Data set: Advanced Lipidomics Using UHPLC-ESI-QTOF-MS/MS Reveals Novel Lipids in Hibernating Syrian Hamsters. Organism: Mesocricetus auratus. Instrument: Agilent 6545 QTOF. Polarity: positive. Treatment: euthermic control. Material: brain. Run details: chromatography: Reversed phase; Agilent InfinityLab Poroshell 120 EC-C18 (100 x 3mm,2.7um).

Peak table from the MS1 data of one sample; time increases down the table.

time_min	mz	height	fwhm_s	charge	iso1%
13.91	550.628	6.7e2	47	-	-
13.91	484.409	6.2e2	16	-	-
13.91	229.002	6.2e2	9	-	-
13.91	980.931	6.2e2	4	-	-
13.91	521.337	5.6e2	42	-	-
13.93	667.644	5.7e2	23	-	-
13.94	128.126	1.5e3	23	-	-
13.94	860.769	1.0e3	14	-	-
13.94	892.877	8.9e2	9	1	71
13.94	132.139	6.9e2	81	-	-
13.94	991.898	6.6e2	13	-	-
13.94	273.184	6.0e2	22	-	-
13.94	334.223	5.4e2	9	-	-
13.94	136.112	5.3e2	9	-	-
13.96	955.842	1.4e3	7	1	55
13.96	393.298	7.5e2	100	-	-
13.96	776.572	5.7e2	5	-	-
13.96	349.021	5.3e2	21	-	-
13.98	325.228	1.1e3	345	-	-
13.98	477.311	7.9e2	77	-	-
13.98	215.983	7.4e2	44	-	-
13.98	457.410	6.4e2	49	-	-
13.98	374.328	6.3e2	36	-	-
13.99	337.180	7.7e2	140	-	-
13.99	965.850	5.4e2	12	-	-
14.01	276.144	2.5e3	389	-	-
14.01	981.855	1.7e3	12	1	73
14.01	519.003	9.3e2	325	-	-
14.01	808.822	8.1e2	10	-	-
14.01	454.373	6.6e2	8	-	-
14.01	123.092	5.9e2	9	-	-
14.01	697.653	5.7e2	7	-	-
14.03	817.667	3.9e3	11	1	57
14.03	333.300	6.0e2	63	-	-
14.03	436.384	5.7e2	14	-	-
14.04	801.694	4.2e3	10	1	57
14.04	151.122	6.3e2	45	-	-
14.04	120.985	6.3e2	14	-	-
14.06	1003.755	7.6e2	5	-	-
14.06	820.823	6.3e2	10	-	-
14.06	356.333	6.3e2	25	-	-
14.06	457.289	5.7e2	20	-	-
14.08	822.754	4.7e3	12	-	-
14.08	853.725	2.1e3	14	1	60
14.08	781.738	1.8e3	7	1	54
14.08	869.700	1.8e3	13	1	63
14.08	228.197	6.7e2	26	-	-
14.08	187.032	5.8e2	13	-	-
14.09	848.770	4.9e3	11	-	-
14.09	827.710	2.1e3	11	1	69
14.09	843.683	2.0e3	12	1	52
14.09	162.113	5.7e2	8	-	-
14.11	705.015	6.2e2	28	-	-
14.11	253.002	5.9e2	8	-	-
14.11	103.955	5.6e2	10	-	-
14.11	122.097	5.3e2	17	-	-
14.13	926.815	1.4e3	8	-	-
14.13	931.770	8.5e2	7	1	68
14.13	965.836	8.2e2	4	1	70
14.13	297.986	7.1e2	22	-	-
14.13	108.081	6.6e2	38	-	-
14.13	286.961	6.0e2	6	-	-
14.13	760.579	5.6e2	29	-	-
14.13	157.975	5.4e2	7	-	-
14.14	933.908	1.8e3	10	1	63
14.14	285.030	1.2e3	338	-	-
14.14	749.748	1.1e3	28	1	56
14.14	947.745	1.0e3	6	1	60
14.14	336.311	7.8e2	276	-	-
14.14	284.179	5.7e2	33	-	-
14.16	944.907	5.5e2	10	-	-
14.18	950.913	7.1e2	10	1	80
14.18	309.228	7.0e2	107	-	-
14.18	875.856	6.2e2	8	-	-
14.18	613.477	5.3e2	25	-	-
14.19	578.987	1.3e3	328	-	-
14.19	162.113	5.8e2	16	-	-
14.19	258.278	5.4e2	10	-	-
14.19	224.212	5.4e2	16	-	-
14.19	183.186	5.4e2	13	-	-
14.21	367.033	7.8e2	239	-	-
14.21	699.595	7.8e2	63	-	-
14.21	458.325	6.5e2	6	-	-
14.23	906.860	1.5e3	8	1	61
14.23	226.989	1.4e3	82	-	-
14.23	645.497	8.5e2	332	-	-
14.23	358.368	6.4e2	26	-	-
14.23	496.984	6.1e2	26	-	-
14.24	403.361	2.4e3	419	-	-
14.24	430.293	5.8e2	41	-	-
14.26	244.955	1.3e3	231	-	-
14.26	427.388	7.4e2	64	-	-
14.26	165.138	6.4e2	33	-	-
14.26	705.015	5.7e2	10	-	-
14.26	991.901	5.5e2	19	-	-
14.28	305.303	3.3e3	432	-	-
14.28	822.838	1.2e3	11	1	60
14.28	751.729	1.2e3	27	-	-
14.28	409.003	6.1e2	48	-	-
14.28	341.398	6.0e2	18	-	-
14.28	297.986	5.8e2	17	-	-
14.28	443.013	5.8e2	7	-	-
14.28	689.524	5.7e2	36	-	-
14.29	815.709	3.4e3	14	1	54
14.29	831.683	3.3e3	13	1	51
14.29	157.170	2.3e3	397	-	-
14.29	929.828	2.2e3	14	1	65
14.29	354.996	7.6e2	307	-	-
14.29	449.035	7.3e2	33	-	-
14.29	251.186	6.5e2	35	-	-
14.29	321.227	5.3e2	16	-	-
14.31	836.769	2.6e3	15	-	-
14.31	128.126	1.5e3	11	-	-
14.31	862.784	1.4e3	16	-	-
14.31	841.725	1.1e3	16	1	66
14.31	867.741	9.5e2	14	1	64
14.31	702.974	5.4e2	9	-	-
14.31	168.149	5.4e2	8	-	-
14.33	955.841	8.3e2	16	1	82
14.33	888.800	7.7e2	10	-	-
14.33	117.147	7.5e2	38	-	-
14.33	858.702	6.1e2	13	-	-
14.33	138.091	5.8e2	18	-	-
14.33	440.358	5.7e2	25	-	-
14.33	172.133	5.5e2	12	-	-
14.34	754.727	8.5e2	7	-	-
14.34	883.718	7.3e2	12	-	-
14.34	752.732	6.9e2	18	-	-
14.34	959.788	5.5e2	6	-	-
14.36	995.860	2.7e3	10	1	63
14.36	795.754	2.7e3	6	1	56
14.36	419.275	8.5e2	208	-	-
14.36	558.436	6.3e2	60	-	-
14.36	936.861	6.1e2	8	1	87
14.38	857.699	1.1e3	15	-	-
14.38	452.993	1.0e3	135	-	-
14.38	711.547	7.8e2	5	-	-
14.38	188.965	7.0e2	45	-	-
14.38	525.015	6.1e2	31	-	-
14.38	120.985	5.4e2	30	-	-
14.38	453.165	5.4e2	26	-	-
14.39	187.031	6.8e2	19	-	-
14.39	703.538	6.2e2	54	-	-
14.39	586.464	5.8e2	53	-	-
14.39	787.017	5.6e2	18	-	-
14.41	931.842	1.5e3	8	1	63
14.41	850.988	6.8e2	12	-	-
14.41	167.964	6.6e2	61	-	-
14.41	763.764	6.4e2	11	-	-
14.43	957.858	3.5e3	8	1	69
14.43	405.368	1.2e3	350	-	-
14.43	178.134	1.2e3	142	-	-
14.43	327.002	1.1e3	341	-	-
14.43	110.084	8.7e2	46	-	-
14.43	964.934	8.2e2	12	1	74
14.43	465.332	7.2e2	96	-	-
14.43	457.289	5.7e2	17	-	-
14.44	920.912	1.1e3	8	1	65
14.44	765.745	7.9e2	23	-	-
14.44	150.127	7.2e2	20	-	-
14.44	103.956	6.7e2	17	-	-
14.44	273.184	6.5e2	21	-	-
14.44	270.967	6.2e2	30	-	-
14.46	942.846	2.0e3	8	-	-
14.46	947.803	8.7e2	6	-	-
14.46	344.298	5.6e2	18	-	-
14.48	963.775	8.3e2	7	-	-
14.49	351.194	7.2e2	52	-	-
14.49	256.300	5.6e2	5	-	-
14.51	240.154	5.5e2	13	-	-
14.51	306.306	5.3e2	14	-	-
14.53	443.013	6.5e2	18	-	-
14.53	136.112	6.4e2	17	-	-
14.53	374.328	6.1e2	22	-	-
14.54	1005.770	9.4e2	6	-	-
14.54	221.117	7.5e2	79	-	-
14.54	242.974	6.7e2	117	-	-
14.54	549.972	5.7e2	30	-	-
14.54	224.212	5.6e2	5	-	-
14.56	855.740	2.3e3	10	1	54
14.56	989.775	7.6e2	5	-	-
14.56	144.102	5.4e2	20	-	-
14.58	850.785	5.2e3	10	-	-
14.58	928.832	2.7e3	6	1	71
14.58	871.716	1.8e3	11	1	62
14.58	933.788	1.6e3	6	1	55
14.58	949.761	1.4e3	7	1	50
14.58	128.126	1.3e3	12	-	-
14.59	829.725	5.3e3	9	1	52
14.59	845.699	3.9e3	10	1	70
14.59	172.096	7.2e2	76	-	-
14.59	296.295	6.9e2	54	-	-
14.59	848.855	5.8e2	6	-	-
14.59	343.132	5.4e2	15	-	-
14.61	192.138	7.0e2	89	-	-
14.61	334.224	6.9e2	7	-	-
14.63	185.014	2.5e3	345	-	-
14.63	103.955	6.2e2	37	-	-
14.64	809.769	1.1e3	7	1	60
14.64	477.030	7.0e2	77	-	-
